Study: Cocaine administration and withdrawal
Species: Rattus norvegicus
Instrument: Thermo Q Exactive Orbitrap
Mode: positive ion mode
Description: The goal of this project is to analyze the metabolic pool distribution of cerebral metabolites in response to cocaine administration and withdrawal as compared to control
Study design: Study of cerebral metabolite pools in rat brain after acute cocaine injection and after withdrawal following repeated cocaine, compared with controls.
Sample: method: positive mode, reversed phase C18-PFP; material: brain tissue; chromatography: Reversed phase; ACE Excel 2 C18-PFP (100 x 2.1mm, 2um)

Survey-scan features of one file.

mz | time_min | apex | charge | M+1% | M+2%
146.2 | 0.52 | 1.1e6 | - | - | -
164.2 | 0.55 | 2.9e5 | - | - | -
246.8 | 0.55 | 1.7e5 | - | - | -
162.9 | 0.55 | 4.7e5 | - | - | -
145.0 | 0.55 | 2.3e5 | - | - | -
123.0 | 0.56 | 6.2e6 | 1 | 13 | 14
136.9 | 0.56 | 2.5e6 | - | - | -
164.9 | 0.56 | 1.4e6 | - | - | -
218.8 | 0.56 | 1.1e6 | - | - | -
105.1 | 0.56 | 1.1e6 | 1 | 13 | -
119.0 | 0.56 | 7.3e5 | 1 | 17 | 23
139.0 | 0.56 | 7.0e5 | 1 | 6 | -
166.9 | 0.56 | 6.5e5 | - | - | -
232.8 | 0.56 | 5.1e5 | - | - | -
89.2 | 0.56 | 4.7e5 | - | - | -
178.9 | 0.56 | 4.2e5 | - | - | -
166.1 | 0.56 | 4.2e5 | - | - | -
220.9 | 0.56 | 3.4e5 | 1 | 20 | -
233.9 | 0.56 | 1.9e5 | - | - | -
150.9 | 0.57 | 3.5e6 | 1 | 18 | 20
103.3 | 0.57 | 1.1e6 | - | - | -
138.1 | 0.57 | 4.8e5 | - | - | -
133.1 | 0.57 | 4.8e5 | 1 | 15 | 26
219.9 | 0.57 | 3.4e5 | - | - | -
234.8 | 0.57 | 2.3e5 | 1 | 22 | -
180.9 | 0.57 | 2.3e5 | - | - | -
147.1 | 0.58 | 3.5e6 | 1 | 7 | -
185.1 | 0.61 | 1.9e5 | - | - | -
81.1 | 0.61 | 1.8e5 | - | - | -
168.9 | 0.62 | 5.9e5 | - | - | -
97.1 | 0.62 | 2.4e5 | - | - | -
191.0 | 0.63 | 5.7e5 | - | - | -
107.0 | 0.63 | 5.0e5 | - | - | -
207.0 | 0.63 | 2.8e5 | 1 | 15 | -
274.9 | 0.63 | 2.4e5 | - | - | -
258.9 | 0.63 | 2.1e5 | - | - | -
342.8 | 0.63 | 2.0e5 | - | - | -
510.7 | 0.63 | 1.6e5 | - | - | -
194.1 | 0.63 | 3.1e5 | - | - | -
213.1 | 0.64 | 4.2e5 | - | - | -
197.2 | 0.64 | 1.9e5 | - | - | -
175.2 | 0.65 | 6.9e6 | 1 | 8 | -
156.1 | 0.65 | 1.6e6 | 1 | 9 | -
266.2 | 0.65 | 2.5e5 | - | - | -
222.1 | 0.65 | 1.7e5 | - | - | -
224.2 | 0.65 | 1.7e5 | - | - | -
104.2 | 0.65 | 1.9e7 | 1 | 6 | 7
133.1 | 0.65 | 5.1e5 | - | - | -
142.1 | 0.65 | 2.3e5 | - | - | -
215.0 | 0.66 | 3.0e5 | - | - | -
367.2 | 0.66 | 2.4e5 | - | - | -
179.0 | 0.66 | 2.0e5 | - | - | -
126.2 | 0.66 | 1.6e5 | - | - | -
90.1 | 0.66 | 1.9e7 | 1 | 4 | 1
184.1 | 0.66 | 4.9e6 | 1 | 6 | -
216.1 | 0.66 | 6.4e5 | 1 | 9 | -
134.2 | 0.66 | 3.2e5 | 1 | 9 | -
162.2 | 0.67 | 6.1e6 | 1 | 10 | -
120.2 | 0.67 | 3.6e6 | - | - | -
277.0 | 0.67 | 5.3e5 | 1 | 10 | -
270.0 | 0.67 | 2.1e5 | - | - | -
258.2 | 0.68 | 5.9e6 | 1 | 10 | 2
294.7 | 0.68 | 2.8e5 | 1 | 15 | 6
132.2 | 0.68 | 2.6e5 | - | - | -
306.9 | 0.68 | 2.5e5 | 1 | 16 | -
265.1 | 0.68 | 1.7e5 | - | - | -
299.8 | 0.68 | 1.7e5 | - | - | -
273.0 | 0.68 | 1.6e5 | - | - | -
148.1 | 0.68 | 1.9e7 | 1 | 6 | 1
198.1 | 0.68 | 1.0e6 | 1 | 8 | -
334.7 | 0.68 | 9.4e5 | 1 | 8 | 3
327.7 | 0.68 | 4.6e5 | 1 | 15 | -
207.8 | 0.69 | 4.6e5 | - | - | -
333.9 | 0.69 | 2.3e5 | - | - | -
252.1 | 0.69 | 2.1e5 | - | - | -
166.1 | 0.70 | 2.3e6 | 1 | 8 | 6
169.2 | 0.70 | 5.9e5 | - | - | -
121.2 | 0.70 | 5.6e5 | - | - | -
118.2 | 0.70 | 4.5e5 | - | - | -
170.1 | 0.70 | 3.7e5 | 1 | 18 | -
119.2 | 0.70 | 1.7e5 | - | - | -
205.2 | 0.70 | 2.6e5 | - | - | -
286.0 | 0.71 | 1.2e6 | 1 | 8 | -
278.9 | 0.71 | 1.0e6 | 1 | 9 | 2
285.1 | 0.71 | 2.2e5 | - | - | -
146.2 | 0.72 | 6.3e5 | - | - | -
360.0 | 0.72 | 1.8e5 | - | - | -
197.0 | 0.72 | 1.7e5 | - | - | -
191.0 | 0.73 | 1.5e6 | 1 | 5 | 2
104.2 | 0.73 | 1.1e6 | 1 | 5 | -
440.8 | 0.73 | 1.0e6 | 1 | 15 | 4
99.1 | 0.73 | 5.5e5 | - | - | -
310.1 | 0.73 | 4.2e5 | 1 | 16 | -
131.0 | 0.73 | 3.1e5 | - | - | -
153.1 | 0.73 | 2.2e5 | - | - | -
538.6 | 0.73 | 2.1e5 | 1 | 14 | -
282.2 | 0.73 | 2.0e5 | - | - | -
93.1 | 0.74 | 1.3e7 | 1 | 3 | 1
111.0 | 0.74 | 1.4e6 | 1 | 5 | -
124.9 | 0.74 | 1.3e6 | 1 | 6 | 20
185.0 | 0.74 | 1.2e6 | 1 | 8 | -
110.3 | 0.74 | 8.6e5 | - | - | -
203.2 | 0.74 | 5.1e5 | 1 | 15 | -
173.0 | 0.74 | 4.8e5 | - | - | -
782.8 | 0.74 | 4.5e5 | 1 | 30 | 12
124.3 | 0.74 | 3.5e5 | - | - | -
684.8 | 0.74 | 2.7e5 | 1 | 28 | 13
514.8 | 0.74 | 2.4e5 | 1 | 20 | 10
162.2 | 0.75 | 3.7e5 | - | - | -
207.8 | 0.75 | 3.1e5 | 1 | 9 | 1
222.1 | 0.75 | 2.4e5 | 1 | 16 | -
457.9 | 0.75 | 1.8e5 | 1 | 21 | -
116.1 | 0.76 | 2.2e7 | 1 | 6 | -
231.0 | 0.76 | 5.2e5 | 1 | 13 | -
352.9 | 0.80 | 2.4e5 | 1 | 13 | -
426.9 | 0.80 | 1.8e5 | - | - | -
606.7 | 0.80 | 1.8e5 | 1 | 21 | -
198.1 | 0.80 | 1.7e5 | - | - | -
272.0 | 0.80 | 6.6e5 | 1 | 10 | 3
508.8 | 0.80 | 5.7e5 | 1 | 17 | 6
525.7 | 0.80 | 1.8e5 | 1 | 18 | 4
758.7 | 0.82 | 4.0e5 | 1 | 17 | 9
175.2 | 0.82 | 1.8e6 | - | - | -
602.8 | 0.82 | 2.0e5 | 1 | 25 | 9
522.0 | 0.83 | 5.8e5 | 1 | 18 | 6
504.7 | 0.83 | 4.9e5 | 1 | 17 | -
486.8 | 0.83 | 3.8e5 | 1 | 20 | 5
176.2 | 0.85 | 2.5e5 | - | - | -
306.1 | 0.85 | 1.8e5 | 1 | 10 | -
255.0 | 0.85 | 2.7e6 | 1 | 14 | 2
150.1 | 0.88 | 1.0e6 | 1 | 15 | 5
666.8 | 0.90 | 9.9e5 | 1 | 30 | 9
683.9 | 0.90 | 6.2e5 | 1 | 27 | 8
666.2 | 0.90 | 2.9e5 | - | - | -
278.1 | 0.92 | 6.9e5 | 1 | 15 | 4
160.2 | 0.92 | 4.3e5 | 1 | 12 | -
136.1 | 0.93 | 3.6e5 | 1 | 12 | -
368.9 | 0.93 | 2.5e5 | 1 | 11 | -
174.1 | 0.94 | 5.0e5 | 1 | 11 | 7
141.1 | 0.94 | 1.7e5 | 1 | 10 | -
666.8 | 0.95 | 7.1e5 | 1 | 22 | -
683.9 | 0.95 | 4.5e5 | 1 | 25 | -
130.8 | 0.95 | 1.6e5 | - | - | -
784.0 | 0.97 | 8.4e5 | 1 | 33 | 8
118.1 | 0.97 | 5.5e7 | 1 | 3 | -
234.9 | 0.97 | 1.5e6 | 1 | 13 | 2
209.8 | 0.98 | 2.8e5 | 1 | 14 | -
234.2 | 0.98 | 2.1e5 | - | - | -
146.2 | 0.99 | 9.4e5 | 1 | 6 | -
244.0 | 0.99 | 4.8e5 | 1 | 11 | 5
130.1 | 1.04 | 8.6e5 | 1 | 10 | -
104.2 | 1.04 | 3.3e5 | - | - | -
113.1 | 1.04 | 3.0e5 | - | - | -
189.2 | 1.04 | 2.5e5 | 1 | 13 | -
828.9 | 1.06 | 1.2e6 | 1 | 37 | 9
845.9 | 1.06 | 5.7e5 | 1 | 33 | 13
828.2 | 1.06 | 2.4e5 | - | - | -
256.2 | 1.08 | 2.1e5 | 1 | 13 | 5
170.1 | 1.09 | 9.2e6 | 1 | 8 | 1
998.0 | 1.09 | 3.6e5 | 1 | 54 | 9
130.2 | 1.10 | 3.8e5 | - | - | -
169.1 | 1.11 | 1.4e6 | - | - | -
336.9 | 1.11 | 5.7e5 | 1 | 13 | -
504.4 | 1.11 | 3.3e5 | 1 | 19 | 5
185.1 | 1.11 | 1.7e5 | - | - | -
124.1 | 1.12 | 1.1e6 | - | - | -
672.3 | 1.12 | 3.6e5 | 1 | 23 | -
656.0 | 1.13 | 1.6e5 | - | - | -
153.1 | 1.13 | 2.3e7 | 1 | 6 | 4
304.8 | 1.13 | 2.3e5 | 1 | 12 | 18
488.5 | 1.13 | 2.3e5 | - | - | -
656.5 | 1.14 | 1.6e5 | - | - | -
150.1 | 1.14 | 7.3e6 | 1 | 7 | -
198.1 | 1.14 | 1.7e5 | 1 | 17 | -
990.8 | 1.15 | 3.5e5 | 1 | 44 | 21
280.1 | 1.16 | 4.4e6 | 1 | 11 | 6
137.1 | 1.16 | 1.3e6 | 1 | 7 | -
149.0 | 1.16 | 1.0e6 | - | - | -
123.1 | 1.16 | 3.6e5 | - | - | -
230.2 | 1.16 | 2.9e5 | 1 | 12 | -
114.2 | 1.16 | 7.8e5 | 1 | 9 | -
166.0 | 1.17 | 6.5e5 | 1 | 9 | 6
105.0 | 1.18 | 3.0e5 | 1 | 10 | -
139.0 | 1.18 | 1.7e5 | - | - | -
747.5 | 1.24 | 2.8e5 | - | - | -
739.2 | 1.25 | 6.8e5 | - | - | -
316.2 | 1.25 | 2.0e5 | - | - | -
819.9 | 1.25 | 4.9e5 | 1 | 73 | 9
829.3 | 1.25 | 2.7e5 | - | - | -
901.2 | 1.26 | 4.8e5 | - | - | -
828.5 | 1.26 | 3.1e5 | - | - | -
910.1 | 1.26 | 1.6e5 | 1 | 25 | -
202.2 | 1.27 | 3.5e5 | 1 | 13 | 7
909.5 | 1.27 | 2.2e5 | - | - | -
982.1 | 1.28 | 3.3e5 | 1 | 41 | -
153.1 | 1.28 | 9.7e5 | 1 | 8 | -
124.2 | 1.28 | 5.1e5 | - | - | -
312.1 | 1.28 | 4.2e5 | 1 | 15 | 9
259.1 | 1.28 | 3.2e5 | 1 | 12 | -
139.0 | 1.28 | 2.9e5 | 1 | 7 | -
